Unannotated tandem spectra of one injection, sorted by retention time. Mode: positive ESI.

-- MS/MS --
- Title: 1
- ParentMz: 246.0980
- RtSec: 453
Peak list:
(109.0903, 4)
(121.0583, 6)
(124.0851, 4)
(124.0926, 13)
(132.0885, 3)
(151.0813, 6)
(158.1088, 3)
(164.0721, 6)
(183.1049, 4)
(189.0981, 6)
(205.1538, 3)
(217.0924, 8)
(217.1008, 7)
(217.1088, 4)
(230.0910, 10)
(230.1028, 22)
(231.1059, 100)
(232.1178, 5)

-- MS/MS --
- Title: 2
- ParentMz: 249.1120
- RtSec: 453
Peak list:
(79.0548, 31)
(105.0692, 48)
(116.0640, 21)
(123.0800, 25)
(133.0758, 33)
(161.0286, 25)
(161.0440, 27)
(161.0971, 23)
(174.0561, 28)
(175.0590, 26)
(180.1354, 25)
(189.0726, 44)
(192.0759, 26)
(192.0932, 23)
(215.1062, 57)
(221.1168, 100)
(234.1250, 30)
(235.1433, 60)

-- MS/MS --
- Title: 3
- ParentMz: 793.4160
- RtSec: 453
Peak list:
(237.1680, 2)
(336.1349, 2)
(368.2241, 3)
(494.2697, 3)
(524.3122, 4)
(577.2530, 2)
(603.9920, 2)
(646.8217, 3)
(665.6107, 4)
(668.1044, 3)
(707.2989, 3)
(707.6199, 2)
(725.7200, 5)
(747.8674, 3)
(751.4370, 3)
(762.3913, 5)
(776.3283, 2)
(793.4234, 100)

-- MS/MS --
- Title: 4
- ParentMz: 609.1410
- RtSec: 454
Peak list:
(202.0935, 23)
(207.0638, 39)
(207.0801, 32)
(207.9380, 15)
(215.0904, 23)
(229.0406, 52)
(229.0493, 100)
(229.0585, 52)
(247.0993, 14)
(355.0912, 54)
(393.1464, 15)
(395.0698, 17)
(403.1286, 13)
(413.1286, 77)
(423.0962, 14)
(435.1103, 73)
(436.1035, 17)
(436.1216, 16)

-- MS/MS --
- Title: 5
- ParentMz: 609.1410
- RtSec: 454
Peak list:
(149.0701, 14)
(189.0585, 13)
(207.0624, 14)
(229.0425, 74)
(229.0531, 85)
(229.0603, 42)
(230.0529, 16)
(247.0632, 20)
(355.0827, 47)
(355.1000, 19)
(395.0809, 16)
(403.1051, 21)
(413.1224, 100)
(414.1270, 13)
(425.0938, 15)
(435.0941, 25)
(435.1140, 28)
(436.1113, 32)

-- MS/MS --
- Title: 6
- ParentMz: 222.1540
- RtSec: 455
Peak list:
(67.9354, 46)
(77.0375, 47)
(81.0690, 61)
(95.0015, 45)
(95.0819, 57)
(96.9784, 72)
(97.9698, 58)
(99.9329, 53)
(107.0822, 51)
(121.1036, 100)
(122.0969, 58)
(135.1206, 45)
(149.1293, 53)
(165.0777, 95)
(180.1412, 54)
(193.1021, 71)
(207.1099, 69)
(220.1664, 55)

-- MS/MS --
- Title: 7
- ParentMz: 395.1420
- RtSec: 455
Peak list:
(87.0653, 82)
(95.0223, 67)
(98.1069, 60)
(109.0696, 67)
(122.0672, 50)
(130.0233, 100)
(132.0995, 72)
(137.0476, 55)
(141.1335, 58)
(152.1479, 58)
(183.1247, 65)
(189.1350, 48)
(203.0700, 55)
(225.0939, 73)
(272.1492, 77)
(281.1317, 52)
(355.1292, 57)
(378.2635, 50)

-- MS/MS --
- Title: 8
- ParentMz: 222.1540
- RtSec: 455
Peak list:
(81.0705, 77)
(96.9790, 36)
(98.0568, 34)
(99.9344, 35)
(138.0932, 60)
(139.0438, 29)
(165.0758, 58)
(167.0683, 36)
(167.0968, 71)
(180.1090, 100)
(194.1628, 58)
(195.1201, 36)
(205.0712, 31)
(206.0901, 57)
(206.1030, 48)
(207.0796, 35)
(207.1119, 39)
(208.1489, 31)

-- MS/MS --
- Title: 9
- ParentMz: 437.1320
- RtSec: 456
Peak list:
(104.0566, 6)
(111.0101, 7)
(131.0840, 11)
(175.1109, 7)
(179.0972, 7)
(197.0316, 8)
(199.0625, 6)
(209.1003, 6)
(215.0876, 10)
(245.1201, 16)
(254.2465, 100)
(254.2577, 49)
(265.1107, 8)
(303.1351, 7)
(309.2314, 7)
(338.6978, 9)
(349.1176, 7)
(378.1637, 7)

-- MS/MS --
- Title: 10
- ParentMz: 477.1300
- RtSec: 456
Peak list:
(147.0562, 3)
(180.1829, 3)
(206.0549, 3)
(265.1111, 3)
(311.1298, 5)
(329.1364, 100)
(329.1614, 4)
(330.1406, 11)
(391.0456, 3)
(395.1169, 2)
(395.1536, 3)
(419.2758, 2)
(430.2356, 2)
(437.1645, 2)
(437.1848, 2)
(448.8164, 4)
(459.2607, 3)
(460.2690, 2)

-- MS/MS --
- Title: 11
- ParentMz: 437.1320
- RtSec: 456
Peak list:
(154.1237, 15)
(197.0414, 26)
(231.1414, 18)
(254.2466, 100)
(254.2550, 49)
(255.2487, 28)
(260.0858, 14)
(264.1096, 18)
(291.1602, 13)
(292.1376, 18)
(295.1514, 14)
(304.1204, 21)
(315.2697, 16)
(321.1623, 25)
(340.2786, 16)
(353.2739, 21)
(393.2661, 17)
(401.2473, 15)

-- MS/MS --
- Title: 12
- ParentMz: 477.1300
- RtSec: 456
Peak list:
(99.1021, 3)
(167.1194, 2)
(219.1035, 2)
(229.0670, 3)
(265.1219, 3)
(267.1856, 2)
(293.0617, 2)
(329.1367, 100)
(330.1436, 29)
(355.0795, 2)
(377.1474, 2)
(418.2560, 3)
(425.5101, 4)
(436.0459, 3)
(437.1906, 2)
(437.2057, 5)
(449.2314, 2)
(460.3213, 2)

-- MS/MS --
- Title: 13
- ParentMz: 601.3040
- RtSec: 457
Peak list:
(139.0774, 76)
(230.0547, 36)
(232.9846, 38)
(289.1371, 43)
(305.0939, 42)
(365.8894, 41)
(395.0789, 74)
(413.1219, 49)
(415.0556, 41)
(450.8013, 43)
(453.1278, 50)
(481.1964, 47)
(538.4202, 50)
(550.3012, 37)
(561.8329, 38)
(572.3243, 100)
(580.2737, 43)
(584.8390, 37)

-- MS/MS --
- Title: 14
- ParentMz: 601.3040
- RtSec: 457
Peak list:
(89.0603, 39)
(93.0528, 49)
(133.1021, 70)
(135.0468, 33)
(181.1254, 38)
(239.0768, 37)
(289.1568, 81)
(305.1017, 46)
(306.1582, 67)
(322.6662, 80)
(454.1157, 50)
(510.3272, 100)
(519.2156, 50)
(537.2543, 70)
(555.3224, 57)
(574.3223, 36)
(592.3144, 91)
(596.6050, 46)

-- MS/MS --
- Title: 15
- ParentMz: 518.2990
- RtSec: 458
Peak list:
(121.1034, 38)
(161.0981, 57)
(163.1148, 62)
(235.1358, 78)
(251.0871, 33)
(262.1910, 32)
(265.1092, 29)
(276.0734, 56)
(279.1791, 39)
(289.1447, 34)
(295.2013, 51)
(308.1598, 31)
(321.1044, 40)
(377.1615, 100)
(407.1383, 31)
(427.2446, 37)
(469.0742, 37)
(477.1955, 59)

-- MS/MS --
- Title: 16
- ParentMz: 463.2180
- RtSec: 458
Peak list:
(148.9890, 30)
(187.1169, 33)
(212.1559, 39)
(219.1121, 34)
(234.1203, 39)
(235.1041, 42)
(255.1821, 37)
(262.1230, 50)
(263.1248, 100)
(291.1453, 47)
(305.1517, 32)
(359.1183, 57)
(359.2408, 32)
(401.2706, 34)
(401.7713, 41)
(414.1967, 37)
(416.2380, 34)
(463.2159, 71)

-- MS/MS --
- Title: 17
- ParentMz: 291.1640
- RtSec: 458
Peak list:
(111.0811, 30)
(121.1030, 76)
(129.0151, 50)
(131.0846, 75)
(133.0992, 36)
(145.1071, 44)
(154.9640, 49)
(158.1105, 30)
(159.1181, 100)
(164.0720, 31)
(169.0158, 30)
(178.1341, 36)
(208.1196, 38)
(210.1224, 32)
(245.1043, 55)
(258.1448, 38)
(262.2511, 52)
(275.1645, 50)

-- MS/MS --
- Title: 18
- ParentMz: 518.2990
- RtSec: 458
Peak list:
(98.1011, 44)
(149.0276, 89)
(203.1039, 43)
(219.0873, 42)
(246.1190, 49)
(249.1499, 42)
(250.0908, 99)
(254.1130, 47)
(272.1519, 48)
(310.1447, 57)
(354.2766, 69)
(355.2715, 44)
(385.2360, 53)
(395.1127, 100)
(413.2136, 49)
(431.1684, 45)
(436.1336, 43)
(478.1532, 48)

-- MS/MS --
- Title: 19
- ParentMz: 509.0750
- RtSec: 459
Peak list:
(127.0447, 23)
(133.0847, 10)
(162.1257, 19)
(207.0638, 17)
(214.1189, 20)
(236.1306, 10)
(245.0703, 8)
(263.0893, 13)
(263.1037, 15)
(265.1072, 100)
(266.1081, 18)
(266.1222, 13)
(326.2829, 8)
(353.0081, 9)
(361.1792, 11)
(385.1141, 12)
(450.2701, 11)
(475.2529, 8)

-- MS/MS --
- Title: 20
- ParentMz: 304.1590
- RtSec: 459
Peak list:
(79.0535, 17)
(102.0169, 16)
(105.0713, 26)
(123.0497, 20)
(123.0572, 61)
(125.0753, 18)
(131.0782, 19)
(138.9975, 14)
(145.1066, 32)
(175.1143, 17)
(180.8732, 15)
(221.1321, 15)
(248.1270, 100)
(249.1341, 42)
(255.0386, 27)
(263.1460, 48)
(264.1508, 15)
(287.1642, 22)

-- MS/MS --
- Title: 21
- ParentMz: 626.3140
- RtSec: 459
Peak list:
(196.1016, 66)
(229.1263, 42)
(275.1596, 43)
(330.2579, 51)
(371.2403, 66)
(415.2023, 34)
(437.3666, 44)
(439.1558, 50)
(459.2643, 100)
(469.4664, 38)
(542.2111, 41)
(545.9807, 35)
(563.1810, 53)
(587.1863, 34)
(597.3046, 60)
(598.3027, 42)
(604.8301, 39)
(609.3799, 57)

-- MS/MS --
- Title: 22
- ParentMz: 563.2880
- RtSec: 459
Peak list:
(111.0497, 6)
(155.1047, 6)
(161.0863, 6)
(208.1326, 7)
(229.1574, 6)
(234.1099, 6)
(264.1959, 7)
(265.1051, 7)
(344.6802, 11)
(353.1192, 8)
(381.1156, 7)
(444.1709, 16)
(475.1843, 8)
(477.1842, 6)
(491.3131, 9)
(520.2053, 8)
(546.2031, 8)
(563.2938, 100)

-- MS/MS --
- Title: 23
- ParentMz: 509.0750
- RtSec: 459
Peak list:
(120.0489, 14)
(149.0253, 13)
(170.0909, 17)
(189.0601, 12)
(197.0862, 15)
(207.0647, 20)
(243.1276, 24)
(256.0654, 12)
(263.0953, 19)
(263.1090, 27)
(265.1058, 63)
(265.1194, 100)
(266.1092, 24)
(270.0225, 13)
(296.2399, 29)
(309.1029, 14)
(346.1285, 16)
(422.2227, 23)

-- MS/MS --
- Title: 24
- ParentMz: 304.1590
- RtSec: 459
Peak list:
(91.0566, 6)
(95.0535, 6)
(95.0626, 5)
(95.0673, 8)
(123.0517, 15)
(148.0940, 8)
(153.0536, 5)
(162.0667, 9)
(200.0849, 6)
(204.9745, 5)
(219.1429, 5)
(222.1319, 9)
(227.1517, 5)
(233.1863, 5)
(248.1261, 100)
(249.1396, 13)
(263.1398, 13)
(268.9829, 5)

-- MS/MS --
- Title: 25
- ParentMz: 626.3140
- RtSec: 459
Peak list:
(145.1061, 41)
(183.2032, 67)
(230.1884, 67)
(231.0480, 44)
(308.1597, 37)
(346.2062, 47)
(360.2146, 42)
(454.1210, 38)
(462.3026, 38)
(512.1610, 42)
(526.1819, 42)
(542.2484, 48)
(551.1577, 42)
(552.1575, 56)
(590.2959, 43)
(597.3369, 44)
(609.2864, 46)
(617.8365, 100)

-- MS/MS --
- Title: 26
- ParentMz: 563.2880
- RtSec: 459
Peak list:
(112.1075, 53)
(137.0837, 63)
(207.0700, 72)
(248.1361, 58)
(262.2118, 54)
(263.1320, 67)
(263.1619, 100)
(265.1153, 86)
(377.1751, 84)
(417.1910, 54)
(427.2489, 65)
(430.3102, 67)
(444.2309, 56)
(476.2073, 84)
(517.3356, 72)
(522.2565, 100)
(539.2383, 68)
(545.2169, 67)

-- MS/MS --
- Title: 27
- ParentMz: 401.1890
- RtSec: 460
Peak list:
(67.0533, 44)
(83.0906, 40)
(101.9765, 44)
(109.0972, 57)
(121.0711, 54)
(155.1620, 44)
(190.1296, 94)
(207.0686, 54)
(234.8347, 40)
(284.2851, 64)
(302.2145, 54)
(327.1620, 63)
(339.2001, 80)
(341.1740, 61)
(355.2145, 100)
(369.1849, 49)
(383.2950, 40)
(401.1873, 85)

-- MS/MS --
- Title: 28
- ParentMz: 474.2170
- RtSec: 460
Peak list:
(192.1401, 64)
(210.0917, 79)
(275.0926, 62)
(288.2290, 74)
(291.1595, 75)
(311.2036, 70)
(359.2290, 100)
(389.2013, 87)
(392.0997, 81)
(393.1341, 72)
(402.7559, 70)
(425.1786, 64)
(434.1895, 68)
(439.1897, 66)
(456.2059, 94)
(457.3041, 92)
(457.7150, 100)
(474.2155, 98)

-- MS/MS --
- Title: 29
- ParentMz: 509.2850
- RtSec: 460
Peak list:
(149.0232, 41)
(151.0845, 89)
(169.0880, 35)
(180.1149, 44)
(207.0655, 70)
(265.1039, 84)
(267.2142, 33)
(278.1685, 27)
(351.1678, 31)
(386.8141, 34)
(392.2607, 41)
(405.9738, 58)
(410.2188, 31)
(423.1937, 42)
(451.1935, 44)
(469.3365, 100)
(471.2938, 27)
(492.3296, 27)

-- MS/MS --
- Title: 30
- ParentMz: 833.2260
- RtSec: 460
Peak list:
(283.1183, 1)
(293.1671, 3)
(363.1096, 2)
(417.2543, 2)
(427.7432, 1)
(488.2903, 1)
(517.9321, 2)
(523.2548, 3)
(544.1478, 2)
(610.1552, 2)
(630.0747, 2)
(668.3146, 2)
(693.2333, 2)
(730.4374, 2)
(731.2951, 2)
(750.3813, 1)
(816.4800, 3)
(833.2302, 100)

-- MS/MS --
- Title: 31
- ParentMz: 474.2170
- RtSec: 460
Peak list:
(112.1195, 50)
(123.0834, 50)
(124.1284, 45)
(184.0941, 46)
(205.1122, 43)
(248.0665, 90)
(249.1188, 50)
(273.1432, 75)
(275.1001, 43)
(285.0842, 45)
(289.0773, 45)
(302.1860, 46)
(303.0651, 45)
(329.1799, 53)
(371.1802, 53)
(396.2244, 68)
(414.2096, 42)
(474.2138, 100)

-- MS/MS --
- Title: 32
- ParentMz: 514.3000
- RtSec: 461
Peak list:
(152.1089, 100)
(201.0878, 8)
(203.0734, 8)
(227.1343, 14)
(245.1427, 25)
(252.1965, 72)
(270.2015, 8)
(299.1761, 9)
(305.1113, 14)
(365.2022, 14)
(378.1775, 9)
(450.2409, 12)
(450.2673, 13)
(473.1784, 10)
(477.3149, 9)
(496.3367, 8)
(497.3274, 10)
(514.3001, 13)

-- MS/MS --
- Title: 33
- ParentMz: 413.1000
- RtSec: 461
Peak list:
(129.0923, 7)
(135.0919, 12)
(149.0218, 65)
(149.1100, 8)
(188.0627, 8)
(189.0513, 23)
(189.0609, 20)
(207.0659, 15)
(215.1411, 6)
(225.0484, 6)
(265.1173, 7)
(297.0406, 100)
(298.0410, 17)
(304.8331, 7)
(352.2015, 7)
(355.0649, 8)
(355.0856, 43)
(356.0837, 9)

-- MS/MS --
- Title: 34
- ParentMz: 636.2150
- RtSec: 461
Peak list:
(155.0716, 3)
(171.0674, 3)
(189.0596, 2)
(207.0630, 14)
(207.0742, 6)
(276.1455, 3)
(297.0563, 2)
(355.0785, 7)
(355.1025, 3)
(376.2861, 2)
(413.1235, 100)
(414.1143, 6)
(414.1310, 12)
(488.2642, 2)
(569.3345, 2)

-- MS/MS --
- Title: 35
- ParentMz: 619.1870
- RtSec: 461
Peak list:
(133.0826, 3)
(149.0229, 9)
(171.0462, 4)
(171.0658, 4)
(207.0649, 21)
(207.0765, 5)
(208.0766, 3)
(247.0919, 3)
(247.1111, 5)
(263.1305, 3)
(297.0357, 6)
(331.1961, 3)
(343.8893, 3)
(355.0836, 32)
(413.1231, 100)
(414.1288, 20)
(499.3666, 3)
(572.2487, 2)

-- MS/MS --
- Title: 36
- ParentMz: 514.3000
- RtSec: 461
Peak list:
(124.1132, 13)
(152.1055, 100)
(153.1165, 24)
(207.0730, 28)
(228.1813, 14)
(245.1353, 22)
(252.1969, 21)
(253.2088, 14)
(278.1125, 15)
(358.2442, 11)
(407.6548, 10)
(432.2951, 12)
(468.2722, 12)
(472.2368, 12)
(496.3253, 13)
(497.2993, 14)
(498.6977, 11)
(514.2976, 16)

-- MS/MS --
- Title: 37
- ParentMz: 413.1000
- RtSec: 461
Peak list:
(121.0303, 8)
(149.0261, 56)
(189.0530, 46)
(189.0652, 12)
(207.0537, 5)
(207.0664, 5)
(207.0746, 10)
(215.1970, 5)
(247.1050, 5)
(297.0413, 100)
(298.0407, 7)
(309.7544, 9)
(331.1690, 7)
(353.0546, 5)
(355.0826, 13)
(355.1012, 10)
(356.0961, 9)
(373.2005, 5)

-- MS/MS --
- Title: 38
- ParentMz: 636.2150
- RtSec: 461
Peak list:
(149.0225, 2)
(171.0651, 4)
(189.0518, 3)
(207.0659, 20)
(221.1177, 3)
(331.1230, 5)
(355.0757, 3)
(355.0918, 2)
(371.2491, 4)
(400.2099, 2)
(413.1236, 100)
(414.1297, 26)
(427.1248, 2)
(493.1940, 3)
(531.7277, 3)
(539.3841, 3)
(606.3757, 2)
(636.2146, 2)

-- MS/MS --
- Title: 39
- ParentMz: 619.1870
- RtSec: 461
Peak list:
(149.0228, 3)
(149.0277, 6)
(171.0639, 7)
(189.0551, 3)
(207.0668, 24)
(208.0799, 6)
(308.1179, 2)
(335.1162, 2)
(355.0880, 17)
(413.0937, 2)
(413.1254, 100)
(414.1319, 28)
(543.2847, 3)
(601.3091, 2)

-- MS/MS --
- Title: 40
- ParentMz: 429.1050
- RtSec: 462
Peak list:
(133.0983, 8)
(204.0918, 5)
(206.1248, 6)
(247.0520, 8)
(281.1188, 100)
(282.1167, 7)
(283.1456, 6)
(298.0591, 14)
(316.2736, 4)
(343.2277, 5)
(347.1211, 7)
(353.0619, 7)
(358.6625, 7)
(384.1875, 7)
(385.1970, 6)
(389.1577, 6)
(411.3015, 9)
(411.3232, 5)

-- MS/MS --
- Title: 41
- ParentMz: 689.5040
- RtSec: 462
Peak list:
(112.1094, 46)
(133.0940, 45)
(207.0729, 46)
(225.0712, 50)
(241.0564, 100)
(277.0959, 46)
(303.2318, 54)
(383.1768, 80)
(395.2770, 50)
(442.2279, 48)
(445.0393, 66)
(514.3238, 59)
(530.7408, 64)
(563.3117, 52)
(568.2356, 82)
(571.0653, 48)
(646.2462, 52)
(672.3741, 46)

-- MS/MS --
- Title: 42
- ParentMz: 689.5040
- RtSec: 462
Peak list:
(100.1211, 38)
(135.0842, 56)
(137.0599, 35)
(163.8626, 51)
(265.1087, 33)
(275.0446, 36)
(291.1625, 35)
(329.1475, 58)
(363.1183, 40)
(409.1393, 38)
(415.8274, 36)
(445.1890, 36)
(511.3419, 100)
(525.2156, 42)
(585.1357, 33)
(601.2418, 33)
(605.7783, 33)
(663.8923, 37)

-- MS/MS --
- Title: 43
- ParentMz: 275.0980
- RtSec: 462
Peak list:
(77.0399, 13)
(91.0561, 2)
(105.0336, 100)
(106.0372, 4)
(109.0648, 2)
(137.0609, 20)
(143.0871, 5)
(154.0801, 2)
(169.1031, 7)
(173.0600, 3)
(197.0975, 4)
(215.1073, 4)

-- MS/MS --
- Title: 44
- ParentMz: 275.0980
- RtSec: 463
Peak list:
(77.0398, 11)
(105.0337, 100)
(106.0360, 3)
(106.0435, 3)
(109.0697, 2)
(129.0706, 2)
(137.0609, 21)
(141.0708, 3)
(143.0862, 4)
(154.0779, 3)
(169.1038, 11)
(173.0551, 2)
(173.0656, 4)
(187.1118, 3)
(197.0995, 3)
(215.1096, 4)

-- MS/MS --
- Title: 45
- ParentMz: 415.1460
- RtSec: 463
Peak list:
(189.0871, 47)
(196.1528, 84)
(204.1166, 100)
(207.0395, 58)
(207.0751, 78)
(221.2138, 53)
(229.1239, 55)
(229.2107, 77)
(243.1878, 73)
(255.1331, 80)
(271.1714, 59)
(290.1694, 64)
(317.1467, 67)
(321.1965, 50)
(327.1564, 52)
(329.1773, 47)
(353.2539, 56)
(375.2124, 77)

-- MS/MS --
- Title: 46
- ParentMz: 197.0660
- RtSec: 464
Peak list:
(115.0539, 25)
(128.0592, 19)
(129.0717, 14)
(141.0691, 65)
(141.0764, 61)
(152.0641, 14)
(153.0668, 37)
(153.0746, 51)
(154.0772, 88)
(155.0826, 18)
(167.0883, 15)
(169.1062, 19)
(179.0837, 60)
(179.0925, 20)
(181.0633, 33)
(181.0730, 14)
(182.0760, 100)
(183.0795, 14)

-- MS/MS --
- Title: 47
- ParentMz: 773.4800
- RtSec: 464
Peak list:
(398.2413, 100)
(399.1982, 11)
(399.2449, 13)

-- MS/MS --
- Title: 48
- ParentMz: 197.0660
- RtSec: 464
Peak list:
(91.0569, 21)
(115.0538, 30)
(129.0677, 14)
(141.0722, 77)
(142.0762, 25)
(152.0681, 24)
(153.0720, 72)
(154.0773, 60)
(155.0826, 27)
(167.0950, 26)
(169.1001, 31)
(178.0800, 46)
(179.0775, 25)
(179.0911, 22)
(181.0649, 71)
(182.0731, 100)
(182.1033, 14)
(183.1043, 16)

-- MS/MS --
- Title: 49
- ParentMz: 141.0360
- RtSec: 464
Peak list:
(82.0691, 3)
(100.0819, 3)
(115.0547, 100)
(116.0568, 7)
(116.0657, 2)

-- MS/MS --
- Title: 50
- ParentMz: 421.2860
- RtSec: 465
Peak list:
(109.0775, 9)
(137.0591, 14)
(147.0790, 11)
(149.0288, 8)
(190.0424, 14)
(211.0601, 8)
(271.1025, 15)
(289.0755, 9)
(289.1777, 13)
(335.1201, 9)
(375.0772, 11)
(376.2589, 100)
(376.2795, 13)
(377.2681, 43)
(378.1678, 10)
(404.2230, 13)
(404.2455, 15)
(421.2860, 14)

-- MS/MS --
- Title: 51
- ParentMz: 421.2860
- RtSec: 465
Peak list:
(124.9966, 12)
(128.9321, 22)
(129.0181, 35)
(176.1172, 14)
(185.0870, 11)
(279.1071, 13)
(334.2471, 19)
(342.2062, 14)
(345.2555, 18)
(363.1820, 16)
(363.2610, 14)
(376.2433, 17)
(376.2592, 100)
(376.2834, 28)
(377.2682, 22)
(381.2709, 11)
(382.2704, 22)
(404.2336, 23)

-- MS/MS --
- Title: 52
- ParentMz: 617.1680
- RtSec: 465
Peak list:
(207.0606, 8)
(215.0975, 14)
(229.0460, 9)
(247.0997, 5)
(265.1030, 5)
(335.1264, 6)
(403.1015, 100)
(404.0948, 11)
(404.1152, 6)
(413.1326, 12)
(421.1397, 16)
(421.1580, 9)
(443.1377, 7)
(471.1737, 7)
(493.2584, 5)
(553.1817, 9)
(557.3683, 4)
(572.3870, 5)

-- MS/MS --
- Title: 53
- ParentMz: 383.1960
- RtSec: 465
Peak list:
(100.1120, 38)
(135.0747, 38)
(177.0775, 55)
(177.0909, 29)
(191.0832, 43)
(191.0985, 33)
(207.0870, 56)
(210.1822, 26)
(211.0739, 34)
(211.0862, 46)
(253.0876, 48)
(254.1104, 32)
(255.1003, 34)
(255.1113, 39)
(266.1887, 40)
(311.1687, 59)
(327.1567, 55)
(327.1717, 100)

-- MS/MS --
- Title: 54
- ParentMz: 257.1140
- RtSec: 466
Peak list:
(129.0178, 11)
(136.1149, 10)
(150.1002, 9)
(156.0975, 13)
(157.0699, 9)
(157.0985, 18)
(171.0827, 18)
(171.1148, 17)
(173.0956, 11)
(184.0859, 23)
(185.0988, 9)
(186.1317, 12)
(197.0968, 12)
(199.1122, 100)
(200.1111, 15)
(200.1208, 25)
(217.1307, 12)
(242.0910, 9)

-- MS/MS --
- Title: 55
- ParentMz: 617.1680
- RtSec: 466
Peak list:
(207.0663, 11)
(207.0935, 5)
(274.1690, 10)
(277.0703, 6)
(399.1938, 5)
(403.1030, 100)
(404.1008, 9)
(413.1335, 4)
(421.1346, 6)
(421.1542, 18)
(469.2351, 5)
(527.1962, 5)
(556.4511, 8)
(573.0712, 5)
(582.1624, 5)
(598.7784, 5)

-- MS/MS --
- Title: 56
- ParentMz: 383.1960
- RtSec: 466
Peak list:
(125.0223, 21)
(139.0921, 32)
(149.1378, 41)
(181.1012, 40)
(191.0954, 34)
(199.0480, 33)
(207.0850, 41)
(211.0833, 33)
(235.0853, 21)
(255.1019, 83)
(271.1028, 23)
(307.2028, 41)
(311.1689, 100)
(327.1429, 21)
(327.1555, 23)
(327.1682, 26)
(342.2143, 22)
(343.0416, 30)

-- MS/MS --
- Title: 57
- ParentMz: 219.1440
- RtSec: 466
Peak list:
(91.0562, 13)
(105.0672, 9)
(107.0841, 12)
(119.0842, 26)
(121.1032, 18)
(133.0986, 19)
(133.1060, 34)
(135.0825, 7)
(143.0830, 10)
(155.0943, 9)
(161.1006, 9)
(161.1396, 11)
(170.1101, 7)
(174.0990, 8)
(187.1104, 22)
(203.1448, 100)
(204.1424, 10)
(204.1561, 9)

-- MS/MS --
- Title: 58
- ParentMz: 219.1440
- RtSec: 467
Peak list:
(79.0583, 10)
(93.0685, 11)
(105.0700, 20)
(119.0851, 15)
(119.0908, 11)
(120.0895, 13)
(121.1028, 46)
(133.1027, 34)
(142.0828, 9)
(143.0833, 12)
(145.0784, 11)
(161.1313, 23)
(170.1092, 17)
(170.1245, 10)
(173.0950, 9)
(187.1131, 9)
(188.1272, 24)
(203.1437, 100)

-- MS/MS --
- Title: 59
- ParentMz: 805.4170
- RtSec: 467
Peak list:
(99.0468, 2)
(306.9142, 2)
(329.0848, 4)
(395.2021, 2)
(407.2256, 5)
(429.1983, 2)
(438.1159, 2)
(540.2833, 2)
(564.9528, 2)
(599.1816, 2)
(641.3124, 3)
(673.2128, 2)
(682.8734, 3)
(759.3914, 3)
(765.3157, 2)
(766.7524, 2)
(797.0420, 2)
(805.4259, 100)

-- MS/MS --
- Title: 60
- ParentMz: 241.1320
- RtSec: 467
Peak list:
(79.0523, 32)
(91.0525, 28)
(93.0689, 44)
(95.0848, 29)
(109.1029, 45)
(121.1027, 53)
(135.0847, 42)
(135.1178, 55)
(143.0861, 100)
(157.0648, 28)
(157.1006, 48)
(165.0786, 34)
(171.1201, 31)
(172.0743, 27)
(172.0834, 42)
(185.1205, 100)
(186.1335, 29)
(200.1146, 52)

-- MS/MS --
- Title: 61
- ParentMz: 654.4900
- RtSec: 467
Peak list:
(149.0339, 32)
(207.0654, 39)
(265.1136, 26)
(294.2474, 33)
(311.2728, 36)
(312.2563, 54)
(424.3524, 34)
(425.3373, 62)
(425.3804, 26)
(430.2693, 27)
(504.4151, 24)
(522.4368, 28)
(522.4542, 26)
(523.4106, 64)
(524.4229, 61)
(618.5015, 35)
(636.5042, 100)
(637.5023, 35)

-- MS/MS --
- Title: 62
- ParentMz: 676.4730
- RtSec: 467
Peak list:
(137.0942, 6)
(193.1268, 8)
(317.0564, 8)
(351.1517, 6)
(371.1826, 11)
(399.1977, 100)
(399.2164, 35)
(400.2083, 8)
(408.0981, 8)
(479.1383, 7)
(509.3990, 8)
(529.1467, 6)
(558.2871, 9)
(566.2267, 6)
(622.3235, 6)
(640.2512, 7)
(659.2241, 9)
(667.3880, 6)

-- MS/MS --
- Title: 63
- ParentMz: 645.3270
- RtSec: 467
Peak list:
(81.0382, 31)
(131.0794, 73)
(188.8168, 27)
(207.0573, 36)
(215.0924, 41)
(237.1177, 51)
(265.1078, 100)
(266.1193, 61)
(274.1953, 53)
(335.1503, 36)
(364.1749, 29)
(391.1902, 31)
(415.2590, 34)
(438.1142, 47)
(522.9517, 30)
(547.2092, 48)
(604.2770, 35)
(616.6440, 28)

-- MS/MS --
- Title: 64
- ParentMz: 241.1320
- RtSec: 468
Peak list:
(77.0434, 30)
(93.0701, 36)
(95.0875, 30)
(107.0841, 46)
(107.0893, 41)
(109.1036, 35)
(119.0913, 22)
(121.1065, 36)
(128.0622, 41)
(129.0752, 26)
(135.1186, 56)
(159.0227, 32)
(171.0800, 27)
(171.1086, 91)
(185.1190, 100)
(185.1286, 70)
(199.1496, 41)
(213.1357, 23)

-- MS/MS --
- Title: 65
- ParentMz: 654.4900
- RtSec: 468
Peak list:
(114.0934, 45)
(207.0624, 43)
(207.0732, 55)
(208.0739, 40)
(212.1036, 23)
(265.1021, 34)
(294.2363, 48)
(294.2554, 28)
(312.2606, 52)
(329.2802, 28)
(388.6778, 25)
(425.3382, 50)
(523.4094, 80)
(538.2734, 28)
(564.5616, 37)
(615.0161, 68)
(636.4931, 100)
(637.5156, 71)

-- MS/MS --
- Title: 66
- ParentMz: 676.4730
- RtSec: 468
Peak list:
(204.9809, 6)
(220.1315, 9)
(273.1383, 6)
(283.1495, 8)
(325.1793, 6)
(336.2533, 6)
(337.1707, 7)
(379.1899, 16)
(399.2015, 100)
(454.3911, 6)
(479.9216, 7)
(512.6603, 6)
(527.7552, 10)
(555.1202, 6)
(562.7334, 6)
(583.2825, 8)
(645.2576, 7)
(668.9380, 11)

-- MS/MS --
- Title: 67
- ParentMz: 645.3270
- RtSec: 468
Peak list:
(207.0654, 65)
(265.1118, 41)
(307.1624, 20)
(403.1611, 32)
(429.3270, 27)
(434.0116, 34)
(439.0407, 35)
(441.1016, 19)
(447.2171, 100)
(453.1162, 18)
(481.2744, 18)
(545.3453, 20)
(555.2320, 22)
(591.3217, 19)
(597.2891, 18)
(616.8269, 29)
(627.4551, 18)
(628.3539, 40)

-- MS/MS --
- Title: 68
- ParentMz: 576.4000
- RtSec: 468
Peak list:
(173.0849, 33)
(207.0807, 24)
(220.1092, 26)
(224.0187, 20)
(237.1132, 17)
(350.1534, 74)
(362.9834, 22)
(382.1918, 17)
(389.2169, 22)
(428.3397, 17)
(433.1948, 16)
(440.7482, 16)
(444.2186, 16)
(458.2922, 18)
(466.1973, 20)
(505.3454, 100)
(532.3156, 17)
(541.2951, 17)

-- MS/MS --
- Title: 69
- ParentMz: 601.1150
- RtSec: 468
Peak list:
(149.0259, 6)
(207.0658, 16)
(208.7993, 5)
(229.0476, 45)
(230.0479, 5)
(329.1430, 5)
(355.0833, 6)
(362.7406, 4)
(395.0669, 4)
(395.0822, 9)
(413.1210, 31)
(414.1195, 6)
(435.1061, 14)
(453.1177, 100)
(453.1381, 19)
(454.1177, 22)
(578.3418, 5)
(584.3005, 4)

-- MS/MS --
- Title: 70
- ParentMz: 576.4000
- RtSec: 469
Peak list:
(97.1049, 55)
(119.0884, 30)
(160.8548, 42)
(207.1010, 30)
(224.0052, 42)
(229.0520, 35)
(300.0423, 59)
(327.1414, 45)
(356.2570, 64)
(367.1783, 39)
(380.1379, 31)
(387.2407, 31)
(457.1866, 37)
(470.4926, 39)
(505.3391, 100)
(513.3177, 53)
(535.3120, 42)
(559.2928, 45)

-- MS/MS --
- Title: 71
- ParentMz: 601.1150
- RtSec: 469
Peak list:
(149.0237, 4)
(171.0125, 4)
(201.1226, 3)
(207.0649, 11)
(229.0480, 47)
(230.0508, 3)
(295.1317, 3)
(329.1227, 3)
(329.1374, 11)
(356.0795, 2)
(395.0836, 7)
(396.0906, 3)
(413.1248, 21)
(414.1327, 3)
(435.1091, 17)
(436.1183, 3)
(453.1163, 100)
(454.1201, 17)

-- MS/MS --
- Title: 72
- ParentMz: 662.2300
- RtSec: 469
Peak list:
(149.0248, 13)
(207.0643, 21)
(207.0741, 7)
(208.0707, 6)
(215.0926, 100)
(216.0948, 6)
(265.1070, 74)
(266.1108, 8)
(421.1494, 15)
(422.1456, 2)
(422.1656, 2)

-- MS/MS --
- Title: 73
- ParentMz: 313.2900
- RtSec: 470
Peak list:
(211.2082, 4)
(268.2639, 100)
(269.2681, 17)

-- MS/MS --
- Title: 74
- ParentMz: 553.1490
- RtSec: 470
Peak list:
(101.0581, 8)
(101.0663, 15)
(149.0247, 4)
(207.0700, 20)
(247.0620, 7)
(265.1057, 7)
(265.1202, 7)
(266.1073, 4)
(305.0955, 5)
(305.1089, 16)
(329.2765, 4)
(331.2056, 7)
(432.2376, 5)
(453.1165, 100)
(454.1142, 18)
(454.1307, 12)
(472.8766, 6)
(494.2469, 4)

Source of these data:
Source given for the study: cover crops
Preparation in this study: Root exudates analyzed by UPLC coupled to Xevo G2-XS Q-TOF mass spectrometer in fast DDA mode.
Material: root exudate
Project: CoverCrop RootExudates LCMS/MS DDA
Repository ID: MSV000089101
